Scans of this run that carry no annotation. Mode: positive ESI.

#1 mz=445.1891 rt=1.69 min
#1 445.1892=1000
#2 389.1198=153
#3 333.0688=144
#4 223.0544=117
#5 389.1379=92
#6 147.1160=50
#7 385.1668=40
#8 335.1768=38
#9 322.9460=37
#10 271.2001=34
#11 115.0555=22
#12 57.0716=16
#13 326.9377=12
#14 296.9879=12

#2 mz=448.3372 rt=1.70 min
#1 431.2101=1000
#2 448.3363=504
#3 348.7240=365
#4 340.2098=350
#5 89.0619=147
#6 133.0821=99
#7 225.0481=96
#8 177.1118=96
#9 265.1667=65
#10 140.9863=57
#11 431.2489=50
#12 73.0262=45
#13 133.0918=37
#14 221.1393=36
#15 124.0796=36
#16 175.0956=32

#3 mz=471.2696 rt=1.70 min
#1 119.0901=1000
#2 471.2671=754
#3 285.1776=335
#4 133.0891=267
#5 415.2328=202
#6 363.2263=189
#7 302.9817=173
#8 286.1818=168
#9 462.3392=142
#10 362.7329=126
#11 134.0889=115
#12 89.0625=109
#13 91.0680=95
#14 411.2105=67
#15 371.2318=64
#16 133.0613=38

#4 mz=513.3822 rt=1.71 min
#1 327.2013=1000
#2 328.2043=1000
#3 133.0861=421
#4 496.3912=315
#5 457.1550=229
#6 89.0613=186
#7 177.1127=164
#8 134.0895=130
#9 178.1167=64
#10 90.0636=62
#11 250.9810=61
#12 284.1781=42
#13 239.1502=35
#14 240.1583=33

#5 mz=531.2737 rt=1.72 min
#1 531.2780=1000
#2 119.0859=502
#3 397.2094=190
#4 133.0670=137
#5 370.2651=69
#6 341.2699=66
#7 263.1223=58
#8 157.1011=30
#9 298.8881=21

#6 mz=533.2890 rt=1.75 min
#1 474.2684=1000
#2 533.2867=560
#3 328.2986=452
#4 237.1591=241
#5 119.0852=168
#6 146.9823=159
#7 147.9855=130
#8 327.2760=129
#9 472.9451=124
#10 235.1449=66
#11 427.1387=59
#12 133.0727=49

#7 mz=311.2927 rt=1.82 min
#1 294.1842=1000
#2 95.0895=931
#3 220.1755=629
#4 149.1318=518
#5 55.0555=354
#6 234.1861=325
#7 177.1644=282
#8 69.0724=264
#9 220.1321=236
#10 275.2858=176
#11 57.0742=160
#12 151.1519=130

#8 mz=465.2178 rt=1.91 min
#1 235.1467=1000
#2 331.1447=664
#3 237.1615=277
#4 220.1243=255
#5 465.2184=183
#6 281.1104=146
#7 197.0707=125
#8 119.0845=119
#9 313.1382=103
#10 223.1481=79
#11 299.1223=78
#12 433.1516=62
#13 131.0838=55
#14 225.0658=54
#15 377.0842=42
#16 207.1182=39
#17 222.1422=36
#18 387.1914=32
#19 236.1595=31

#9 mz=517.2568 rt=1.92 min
#1 356.2865=1000
#2 355.2874=642
#3 328.2549=498
#4 327.2534=347
#5 458.2915=346
#6 517.2515=154
#7 184.0767=110
#8 127.1127=87
#9 461.1678=63
#10 57.0723=58
#11 334.2965=51
#12 456.9290=47
#13 109.1057=40
#14 128.1176=40
#15 119.0863=38
#16 155.1426=36

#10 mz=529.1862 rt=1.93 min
#1 529.1880=1000
#2 473.1303=872
#3 492.3430=187
#4 499.7906=173
#5 104.1077=138
#6 327.2895=91
#7 445.2006=80
#8 488.2047=73
#9 492.3011=54
#10 162.9464=50
#11 409.1692=32
#12 409.1832=31

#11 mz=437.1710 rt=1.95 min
#1 256.9637=1000
#2 231.0088=551
#3 229.0057=350
#4 316.9872=294
#5 274.9677=292
#6 165.0336=269
#7 230.0060=268
#8 316.9960=236
#9 395.2095=175
#10 183.0448=134
#11 381.1102=129
#12 167.0380=110
#13 184.0403=90
#14 384.1575=86
#15 317.0198=79
#16 117.0120=72
#17 185.0522=60

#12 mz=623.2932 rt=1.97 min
#1 623.2986=1000
#2 563.2769=390
#3 507.2421=168
#4 492.3559=141
#5 104.1136=71
#6 195.9263=65
#7 507.2689=55
#8 460.1814=53
#9 104.1043=48
#10 430.1676=38
#11 563.0010=29
#12 504.2187=28
#13 510.3585=14

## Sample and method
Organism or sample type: Homo sapiens
Clinical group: epiretinal membrane
Method: positive mode
Material: vitreous body
Title: Metabolomics Workbench ST000699 - GNPS - Human vitreous amino acid & lipid analysis
Repository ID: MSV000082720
